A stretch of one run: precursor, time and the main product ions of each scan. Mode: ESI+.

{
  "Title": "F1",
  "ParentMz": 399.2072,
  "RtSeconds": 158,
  "data": [[93.0372,7],[115.9291,7],[145.0748,7],[161.1097,6],[321.1716,8],[339.1823,304],[340.1849,62],[341.1978,23],[357.1895,10],[381.1953,8],[399.2062,999]]
}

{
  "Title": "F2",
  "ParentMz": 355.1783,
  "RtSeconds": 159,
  "data": [[90.9425,39],[119.0579,51],[128.0330,38],[142.0495,38],[145.0741,40],[157.0807,38],[215.0815,37],[309.1945,43],[337.1644,60],[339.1772,95],[353.1548,60],[353.1967,42],[355.1786,999]]
}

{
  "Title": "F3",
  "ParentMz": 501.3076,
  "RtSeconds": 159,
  "data": [[156.0565,325],[157.0645,40],[185.0873,999],[186.0882,206],[341.1927,49],[357.1967,36]]
}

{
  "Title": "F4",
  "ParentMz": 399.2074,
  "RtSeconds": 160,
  "data": [[105.0398,19],[121.0741,13],[157.0706,11],[169.0773,10],[173.1092,11],[197.1130,22],[215.1233,12],[321.1734,10],[339.1844,312],[340.1840,74],[341.1974,32],[399.2068,999]]
}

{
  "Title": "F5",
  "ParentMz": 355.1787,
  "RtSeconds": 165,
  "data": [[107.0551,63],[145.0748,54],[147.0912,101],[157.0784,72],[195.0978,68],[199.1348,56],[253.1853,55],[271.0690,59],[306.9305,61],[335.1364,62],[337.1655,93],[339.1833,138],[353.1612,104],[355.1787,999]]
}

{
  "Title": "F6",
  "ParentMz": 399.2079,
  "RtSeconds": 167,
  "data": [[81.0348,20],[83.0198,19],[109.0361,19],[115.9292,29],[119.0589,27],[121.0730,26],[131.0579,32],[157.0816,21],[163.0881,27],[253.0815,18],[339.1819,386],[340.1885,56],[341.2002,122],[381.1929,21],[399.2072,999]]
}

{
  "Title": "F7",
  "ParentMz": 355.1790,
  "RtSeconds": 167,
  "data": [[90.9443,72],[130.9737,45],[142.0485,55],[145.0742,52],[173.1101,48],[198.1195,54],[209.1105,46],[211.1264,60],[231.0977,46],[331.2069,44],[337.1659,172],[355.1785,999]]
}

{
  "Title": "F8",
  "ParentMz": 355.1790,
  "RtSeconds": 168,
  "data": [[93.0375,40],[105.0394,57],[109.0741,33],[121.0377,43],[157.0766,41],[179.0876,54],[229.0572,40],[232.1133,29],[251.1619,35],[337.1268,47],[337.1684,157],[339.1855,73],[353.1602,49],[355.1772,999]]
}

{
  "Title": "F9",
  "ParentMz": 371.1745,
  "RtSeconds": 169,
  "data": [[105.0368,40],[120.9492,43],[121.0338,52],[187.0540,45],[188.8965,40],[206.9094,40],[239.0849,40],[257.0583,47],[266.9278,45],[271.9158,45],[272.0876,59],[355.1726,80],[369.1584,70],[369.1957,130],[369.3147,42],[371.1742,999]]
}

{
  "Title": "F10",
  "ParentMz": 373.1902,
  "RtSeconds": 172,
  "data": [[93.0370,47],[123.0507,52],[131.0561,97],[151.0810,46],[157.0783,103],[159.0926,47],[161.0701,56],[163.0528,56],[169.0780,64],[185.0754,98],[195.0907,66],[199.1264,67],[220.1056,65],[240.8922,53],[247.2130,46],[253.1865,56],[254.9051,52],[255.0745,45],[259.1255,51],[260.0770,46],[285.9389,56],[300.1245,49],[337.1679,69],[355.1808,239],[371.1754,202],[373.1885,999]]
}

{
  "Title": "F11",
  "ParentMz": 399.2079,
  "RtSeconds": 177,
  "data": [[123.0483,25],[132.0606,39],[133.9418,23],[155.0639,21],[194.9118,22],[210.9294,23],[224.9230,26],[252.9620,24],[259.0840,28],[292.9132,32],[334.9356,22],[339.1821,323],[340.1914,27],[341.2004,74],[357.1901,25],[397.1920,60],[399.2056,999]]
}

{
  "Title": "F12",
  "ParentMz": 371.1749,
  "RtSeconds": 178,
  "data": [[105.0390,75],[119.0576,125],[130.9695,112],[144.9666,103],[145.0762,124],[147.0943,103],[153.0692,77],[177.0685,78],[188.8972,82],[195.0943,79],[206.9088,84],[228.9784,75],[229.9036,73],[247.9158,121],[295.1131,78],[311.1180,71],[313.1267,70],[313.1606,100],[339.1454,190],[339.1811,234],[340.1492,107],[341.1674,68],[353.1579,94],[355.1780,100],[369.1594,192],[369.1908,151],[371.1757,999]]
}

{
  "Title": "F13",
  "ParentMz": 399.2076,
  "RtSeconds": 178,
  "data": [[93.0351,25],[105.0386,21],[119.0559,24],[121.0721,26],[129.0458,28],[269.0809,27],[271.0853,21],[276.8572,22],[283.1925,25],[294.9142,22],[295.1112,21],[339.1818,223],[340.1976,33],[341.1743,25],[341.2017,52],[357.2009,22],[397.1990,28],[399.2073,999]]
}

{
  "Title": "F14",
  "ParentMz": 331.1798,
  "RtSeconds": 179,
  "data": [[91.0211,468],[93.0370,858],[105.0390,999],[107.0536,792],[119.0583,511],[131.0601,713],[133.0747,488],[143.0575,654],[145.0753,988],[147.0561,608],[147.0893,488],[149.0724,561],[157.0797,726],[159.0944,613],[169.0765,549],[171.0928,454],[173.0728,972],[175.0892,493],[177.0707,420],[181.0823,400],[187.0894,425],[189.0703,402],[195.0946,606],[197.1117,422],[209.1142,493],[211.0918,440],[211.1314,461],[213.1095,450]]
}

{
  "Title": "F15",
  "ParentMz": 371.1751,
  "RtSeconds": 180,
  "data": [[84.9247,55],[140.0115,42],[155.0622,58],[158.9797,40],[162.9009,40],[165.0676,48],[179.0511,44],[179.0808,60],[188.8937,62],[224.9205,40],[229.0965,43],[232.9074,55],[247.9181,39],[248.9458,47],[250.1551,53],[259.1109,67],[266.9262,42],[313.1622,56],[313.9342,62],[329.1673,44],[339.1815,57],[341.2045,40],[351.1494,41],[353.1663,114],[355.1792,87],[369.1578,161],[369.1968,76],[371.1752,999]]
}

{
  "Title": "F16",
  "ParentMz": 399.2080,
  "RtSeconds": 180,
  "data": [[144.0747,52],[159.0526,44],[161.1085,41],[189.1075,46],[195.0936,52],[213.1058,58],[231.0757,41],[307.0924,39],[312.9045,46],[337.1664,116],[339.1827,440],[341.1628,200],[341.1997,250],[357.1981,67],[369.1937,55],[397.1936,59],[399.2074,999]]
}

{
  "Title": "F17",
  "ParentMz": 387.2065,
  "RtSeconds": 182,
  "data": [[197.1809,40],[199.1311,55],[233.0999,54],[245.0860,47],[262.9669,41],[325.2056,85],[327.2168,42],[331.1799,45],[369.1967,38],[371.1776,71],[385.1576,212],[385.1878,146],[387.2057,999]]
}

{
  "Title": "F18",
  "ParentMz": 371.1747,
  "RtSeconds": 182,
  "data": [[107.0548,43],[138.9613,46],[175.0921,44],[188.8966,61],[189.1047,45],[206.9089,49],[218.9066,44],[219.0781,65],[236.1382,38],[267.9615,37],[327.1704,39],[339.1893,40],[341.2242,37],[353.1600,54],[355.1764,90],[369.1601,159],[369.1962,123],[371.1733,999]]
}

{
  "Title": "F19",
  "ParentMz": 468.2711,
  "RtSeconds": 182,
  "data": [[98.9554,55],[140.0417,67],[146.9873,60],[166.0599,86],[194.1116,91],[209.0197,58],[234.1286,214],[333.2328,95],[352.1324,57],[369.1320,67],[389.2867,61],[402.2551,103],[404.2714,999],[405.2749,173],[406.2880,60],[453.2366,63],[466.2540,54],[468.2716,497]]
}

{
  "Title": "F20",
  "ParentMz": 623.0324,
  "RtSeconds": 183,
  "data": [[125.9636,40],[269.9235,42],[289.9294,80],[291.9290,44],[311.9348,47],[331.9428,105],[333.9412,40],[351.9513,59],[373.9598,42],[393.9620,189],[413.9699,128],[415.9675,121],[455.9831,192],[457.9759,44],[475.9904,179],[477.9855,348],[478.9868,40],[540.0039,946],[541.0069,99],[558.0160,312],[559.0174,42],[623.0321,999]]
}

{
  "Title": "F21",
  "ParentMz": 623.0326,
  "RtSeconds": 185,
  "data": [[269.9236,37],[289.9314,64],[290.9148,40],[331.9436,98],[351.9490,73],[352.9378,37],[353.9451,45],[393.9631,215],[395.9593,45],[413.9693,119],[415.9656,128],[455.9814,166],[457.9786,62],[475.9876,154],[477.9859,336],[478.9874,45],[540.0044,854],[541.0056,87],[558.0159,300],[559.0180,46],[623.0319,999]]
}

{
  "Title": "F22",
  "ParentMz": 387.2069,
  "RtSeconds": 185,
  "data": [[84.9294,27],[107.0544,51],[145.0735,35],[187.1244,27],[204.8703,25],[224.8924,37],[224.9227,27],[243.0502,24],[253.1521,33],[325.2055,27],[327.2216,31],[341.1574,23],[355.1419,30],[355.1746,27],[357.1685,25],[359.1829,26],[385.1884,185],[387.2067,999]]
}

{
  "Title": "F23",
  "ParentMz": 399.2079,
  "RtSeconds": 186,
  "data": [[162.0784,20],[176.0905,19],[193.0713,18],[252.0821,14],[252.9567,15],[262.9052,15],[337.1691,29],[339.1829,275],[340.1898,31],[341.2006,41],[356.1806,13],[367.9166,14],[381.1967,14],[383.1939,14],[386.2657,14],[397.1965,64],[399.2074,999]]
}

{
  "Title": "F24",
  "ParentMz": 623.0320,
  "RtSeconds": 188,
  "data": [[125.9633,45],[289.9318,42],[331.9443,100],[333.9383,35],[351.9491,79],[353.9480,46],[393.9625,203],[413.9710,100],[415.9669,133],[455.9819,177],[457.9756,50],[475.9892,165],[477.9862,316],[478.9828,43],[540.0040,857],[541.0057,91],[558.0144,267],[623.0319,999]]
}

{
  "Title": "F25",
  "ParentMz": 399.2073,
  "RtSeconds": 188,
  "data": [[133.0789,18],[144.0569,20],[157.0691,24],[175.0905,17],[192.9257,20],[197.1110,17],[199.0650,18],[206.9136,20],[214.8956,18],[250.9209,20],[253.0629,17],[267.9354,17],[288.9043,20],[337.1651,27],[339.1822,252],[340.1863,72],[341.1968,131],[356.1808,25],[357.1988,38],[373.1643,24],[397.1914,116],[399.2068,999]]
}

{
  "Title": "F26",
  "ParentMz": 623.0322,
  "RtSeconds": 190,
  "data": [[289.9282,42],[331.9433,89],[333.9384,38],[351.9493,44],[353.9458,35],[373.9600,38],[393.9642,145],[413.9714,101],[415.9665,95],[455.9828,155],[457.9822,51],[475.9899,161],[477.9863,297],[478.9849,44],[540.0040,808],[541.0044,99],[558.0132,244],[623.0322,999]]
}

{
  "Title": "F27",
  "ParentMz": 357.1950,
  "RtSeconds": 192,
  "data": [[91.0202,94],[93.0373,81],[117.0389,74],[129.0443,83],[133.0730,127],[141.0431,135],[143.0594,141],[145.0773,110],[147.0938,81],[155.0612,135],[157.0727,85],[158.0827,113],[169.0781,96],[171.0931,102],[175.0905,81],[181.0773,205],[185.1078,76],[189.0717,87],[195.0950,121],[197.1171,98],[203.0848,83],[207.0976,89],[209.1099,134],[221.1146,76],[235.1334,72],[251.1648,232],[355.1784,441],[357.1926,999]]
}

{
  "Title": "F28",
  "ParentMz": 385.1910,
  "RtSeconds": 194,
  "data": [[109.0690,11],[119.0578,12],[131.0585,11],[142.0518,12],[161.0733,12],[187.0904,20],[204.8723,12],[227.1261,11],[240.9025,12],[243.0868,20],[265.1056,10],[317.6875,10],[323.1941,10],[325.2037,26],[327.1366,10],[343.2146,12],[357.1960,30],[367.1837,54],[368.1758,13],[369.1934,14],[383.1683,22],[383.2040,13],[385.1910,999]]
}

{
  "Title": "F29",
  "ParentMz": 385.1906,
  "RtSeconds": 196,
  "data": [[135.0523,65],[175.0908,24],[195.0869,24],[246.9822,31],[248.1424,24],[262.9654,26],[274.9065,35],[322.3658,28],[323.1914,35],[325.2017,37],[327.2485,27],[369.1952,78],[383.1765,52],[383.2191,73],[385.1916,999]]
}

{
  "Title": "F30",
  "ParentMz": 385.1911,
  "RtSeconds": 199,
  "data": [[105.0376,103],[119.0564,77],[121.0702,68],[155.0593,74],[161.0357,88],[162.9792,56],[165.0637,62],[173.0742,71],[209.1136,59],[222.8817,108],[227.1214,65],[264.9498,69],[312.9082,65],[325.2065,133],[342.1898,73],[343.2080,75],[359.1825,59],[369.1940,72],[383.1750,67],[383.2125,99],[385.1921,999]]
}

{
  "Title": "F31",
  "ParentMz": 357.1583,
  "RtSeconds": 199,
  "data": [[105.0382,34],[119.0572,31],[131.0589,21],[143.0605,22],[145.0754,31],[147.0555,20],[155.0603,23],[157.0768,32],[169.0779,39],[171.0940,25],[183.0938,25],[195.0975,29],[197.0775,25],[197.1142,32],[199.0909,29],[209.1121,29],[211.1297,29],[221.1163,23],[239.1283,21],[257.1378,46],[297.1336,999],[298.1358,155],[299.1388,23],[315.1455,47],[355.1787,46],[357.1581,832]]
}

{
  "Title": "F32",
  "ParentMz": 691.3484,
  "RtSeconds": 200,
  "data": [[297.1342,211],[298.1373,41],[355.1795,21],[357.1583,999],[358.1621,214],[359.1648,27]]
}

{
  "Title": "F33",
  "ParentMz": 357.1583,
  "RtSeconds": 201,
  "data": [[143.0597,21],[145.0758,28],[155.0599,21],[157.0773,41],[159.0936,24],[169.0775,22],[197.1131,38],[211.1313,25],[257.1381,44],[297.1339,999],[298.1377,155],[315.1450,28],[355.1786,65],[357.1581,825]]
}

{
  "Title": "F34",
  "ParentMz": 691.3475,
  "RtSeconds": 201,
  "data": [[297.1336,227],[298.1375,34],[355.1791,30],[357.1579,999],[358.1613,209],[359.1659,36]]
}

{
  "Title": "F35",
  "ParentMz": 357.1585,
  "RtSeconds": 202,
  "data": [[105.0399,101],[119.0559,66],[121.0729,118],[131.0583,99],[133.0748,100],[135.0894,52],[141.0434,56],[143.0582,115],[145.0742,131],[159.0573,109],[159.0926,52],[169.0796,99],[170.0825,60],[171.0961,101],[183.0979,66],[197.0778,52],[198.1179,49],[211.1301,70],[251.1680,64],[257.1274,51],[257.1522,50],[279.1592,55],[297.1328,999],[298.1418,94],[299.1436,50],[337.1670,68],[355.1782,479],[357.1590,888]]
}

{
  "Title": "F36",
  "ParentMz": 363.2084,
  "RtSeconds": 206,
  "data": [[131.0590,360],[133.0747,277],[145.0757,384],[147.0545,331],[155.0606,319],[157.0768,344],[159.0574,457],[159.0935,483],[161.0716,274],[169.0787,999],[171.0944,262],[173.0736,390],[183.0945,376],[185.1125,242],[187.0907,482],[197.1139,415],[201.1080,324],[207.0987,277],[211.1296,470],[213.1093,298],[225.1087,378],[239.1267,260],[239.1633,477],[249.1477,534],[257.1760,236],[267.1605,800],[285.1726,949],[295.1557,235]]
}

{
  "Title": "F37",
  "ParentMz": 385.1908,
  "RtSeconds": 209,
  "data": [[95.0525,21],[119.0549,19],[121.0714,22],[124.9925,18],[133.0773,24],[134.0794,19],[145.0776,23],[157.0762,20],[204.8710,17],[222.9264,20],[234.0879,16],[272.9037,19],[276.9471,19],[281.0948,21],[285.1267,22],[323.1895,34],[325.2026,18],[327.2179,23],[341.1972,65],[342.1933,21],[355.1400,26],[357.1950,41],[358.2010,27],[367.1801,34],[368.1829,21],[383.1852,26],[383.2119,45],[385.1906,999]]
}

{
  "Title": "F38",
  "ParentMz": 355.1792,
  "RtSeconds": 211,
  "data": [[105.0369,37],[121.0743,32],[128.0379,40],[131.0599,39],[133.0724,108],[134.0757,32],[143.0602,98],[145.0368,34],[145.0762,47],[148.0909,39],[152.0598,34],[157.0719,43],[159.0930,42],[161.0723,36],[169.0873,31],[171.0566,45],[185.0759,47],[187.0887,37],[187.1335,34],[207.1003,32],[209.0639,31],[215.1201,31],[229.0216,29],[244.9430,33],[251.0690,45],[327.1871,32],[353.1676,102],[355.1790,999]]
}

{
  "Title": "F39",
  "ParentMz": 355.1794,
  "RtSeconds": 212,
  "data": [[97.0315,52],[105.0380,67],[109.0716,50],[123.0870,52],[131.0552,48],[133.0734,87],[143.0579,73],[147.0586,49],[147.0891,46],[155.0625,94],[157.0786,58],[158.0825,47],[168.0703,61],[169.0755,54],[181.0801,53],[193.0797,44],[197.1134,90],[203.0346,82],[208.1033,47],[210.1379,42],[219.0754,61],[223.1229,42],[251.1635,50],[276.8735,50],[297.1371,54],[339.1783,58],[353.1605,197],[355.1804,999]]
}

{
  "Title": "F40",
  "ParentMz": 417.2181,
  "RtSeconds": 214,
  "data": [[107.0583,30],[131.0577,31],[133.0742,38],[135.0520,31],[137.0019,29],[157.0770,68],[161.0714,33],[180.0785,45],[185.1151,33],[195.0986,33],[211.0938,47],[211.1294,54],[225.1497,34],[241.1045,34],[251.1675,35],[273.0975,30],[281.0562,38],[341.1318,30],[354.1697,73],[355.1761,149],[357.1839,63],[359.2124,42],[373.1589,29],[387.2064,32],[414.1936,127],[415.1964,201],[415.2777,30],[417.2174,999]]
}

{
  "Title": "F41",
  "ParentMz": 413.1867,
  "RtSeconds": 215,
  "data": [[109.0708,26],[131.0559,20],[133.0740,23],[157.0413,16],[161.0722,16],[169.0772,22],[171.0929,14],[183.0955,18],[193.0805,16],[212.9632,15],[250.9245,16],[309.1660,15],[312.8991,19],[351.1462,25],[352.1508,16],[353.1624,193],[354.1648,59],[355.1811,52],[356.1788,15],[357.1452,18],[369.2284,16],[371.1733,23],[385.1877,18],[391.1783,17],[411.1776,48],[413.1865,999]]
}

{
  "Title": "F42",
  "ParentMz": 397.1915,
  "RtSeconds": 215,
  "data": [[84.0471,19],[109.0353,19],[119.0580,31],[121.0706,37],[133.0732,20],[138.9805,17],[143.0588,18],[145.0726,19],[149.0698,22],[157.0766,23],[169.0781,20],[185.0755,16],[196.1036,25],[239.1297,14],[241.1792,15],[250.9269,25],[269.1796,24],[279.1195,55],[319.1513,35],[337.1660,148],[338.1376,75],[338.1684,37],[339.1458,212],[341.1946,19],[355.1782,30],[379.1875,18],[380.1836,25],[397.1911,999]]
}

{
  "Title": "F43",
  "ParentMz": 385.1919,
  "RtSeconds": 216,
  "data": [[107.0537,102],[123.0526,48],[123.0869,80],[124.9944,53],[131.0612,47],[133.0770,50],[135.0511,64],[151.0016,42],[239.1251,43],[261.0564,54],[263.9732,61],[307.1547,68],[313.1697,53],[323.1897,77],[325.2039,108],[341.1968,68],[345.1577,41],[359.1798,66],[369.1916,104],[383.1794,96],[383.2110,56],[385.1902,999]]
}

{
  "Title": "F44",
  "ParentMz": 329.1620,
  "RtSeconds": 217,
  "data": [[91.0207,60],[95.0517,82],[105.0396,50],[119.0576,110],[131.0560,86],[133.0718,56],[143.0586,82],[144.0610,54],[145.0758,94],[147.0566,52],[147.0902,108],[159.0934,84],[169.0743,56],[171.0952,63],[175.0850,55],[181.0791,60],[182.0856,56],[183.0942,97],[185.1141,58],[191.0840,74],[199.0860,55],[201.1122,59],[251.1642,55],[260.9176,53],[262.9178,63],[285.1729,49],[327.1476,56],[329.1618,999]]
}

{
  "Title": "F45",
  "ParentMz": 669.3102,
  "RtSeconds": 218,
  "data": [[262.0978,6],[293.1263,5],[295.1443,7],[297.1244,7],[334.1266,7],[335.1745,9],[339.1868,14],[341.2107,5],[343.1279,23],[345.2305,6],[347.0903,15],[353.1695,12],[355.1365,5],[355.1774,42],[356.1844,7],[357.1556,13],[357.1939,15],[365.0932,13],[397.1937,29],[401.2144,5],[405.3943,6],[421.1289,8],[507.2528,130],[508.2561,25],[509.2675,9],[622.0240,14],[669.3102,999]]
}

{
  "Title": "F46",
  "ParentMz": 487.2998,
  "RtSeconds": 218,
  "data": [[93.0383,41],[101.0747,44],[105.0375,41],[107.0545,111],[119.0563,66],[121.0720,48],[131.0590,39],[133.0702,75],[135.0905,122],[137.0307,104],[138.0376,50],[143.0613,63],[145.0740,117],[147.0889,75],[157.0746,36],[171.0938,63],[187.1269,51],[189.0655,45],[201.1100,37],[203.0830,39],[217.1746,38],[248.9243,43],[252.1015,39],[305.1962,41],[429.2213,51],[485.2778,157],[485.3342,85],[487.2998,999]]
}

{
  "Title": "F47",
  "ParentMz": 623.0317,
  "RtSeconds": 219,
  "data": [[135.0902,61],[137.0332,378],[175.0535,40],[269.0879,42],[269.9238,37],[289.9298,50],[290.9131,36],[331.9434,89],[351.9499,57],[353.9492,50],[393.9640,162],[395.9611,37],[413.9695,97],[415.9648,106],[455.9822,151],[457.9806,37],[475.9900,167],[477.9861,308],[540.0040,888],[541.0071,84],[558.0164,266],[623.0319,999]]
}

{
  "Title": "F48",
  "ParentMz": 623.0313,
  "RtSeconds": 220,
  "data": [[125.9635,45],[137.0335,113],[289.9294,45],[331.9424,90],[333.9377,45],[351.9509,70],[393.9639,209],[395.9584,39],[413.9709,104],[415.9676,130],[455.9822,172],[457.9787,55],[475.9903,201],[477.9849,355],[540.0038,867],[541.0068,116],[558.0161,261],[623.0313,999]]
}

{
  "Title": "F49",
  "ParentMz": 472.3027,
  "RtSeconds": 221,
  "data": [[97.0317,39],[109.0356,32],[125.0360,33],[133.0738,32],[138.0356,29],[147.0892,51],[149.1079,33],[152.0423,38],[153.1022,35],[157.0581,30],[166.0596,45],[175.1262,35],[192.1163,31],[276.8736,34],[311.0991,28],[337.2670,39],[338.2601,32],[341.2076,29],[346.2634,42],[355.1508,28],[392.3117,74],[404.1489,28],[408.3036,999],[409.3084,198],[410.3020,31],[415.1933,30],[457.2791,35],[472.3004,665]]
}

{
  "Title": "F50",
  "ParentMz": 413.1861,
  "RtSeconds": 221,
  "data": [[79.0221,26],[93.0343,29],[143.0568,25],[159.0960,24],[169.0806,29],[170.0833,24],[171.0949,24],[211.1275,22],[239.1228,25],[243.1206,20],[250.9214,20],[309.1710,161],[310.1752,51],[353.1631,948],[354.1666,205],[355.1772,87],[369.1915,92],[413.1863,999]]
}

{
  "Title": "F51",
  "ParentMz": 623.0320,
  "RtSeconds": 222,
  "data": [[269.9226,48],[287.9333,36],[289.9304,62],[329.9463,41],[331.9435,122],[333.9374,37],[351.9512,61],[393.9632,193],[395.9582,45],[413.9706,123],[415.9675,131],[455.9837,185],[457.9755,63],[475.9886,187],[477.9851,373],[540.0044,860],[541.0063,92],[558.0140,271],[608.4395,40],[623.0318,999]]
}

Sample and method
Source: Sarcophyton glaucum
MS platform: maXis
Study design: Extracts of soft corals collected around an island in Indonesia were profiled by LC-MS/MS for molecular networking of diterpenoids such as cembranes. Samples are individual coral colonies plus reference samples, with no experimental intervention.
This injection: extract: dichloromethane-methanol (1:1); material: soft coral, dried; setting: marine, 5-30 m depth; method: C18 reverse phase, ESI positive, maXis
Study: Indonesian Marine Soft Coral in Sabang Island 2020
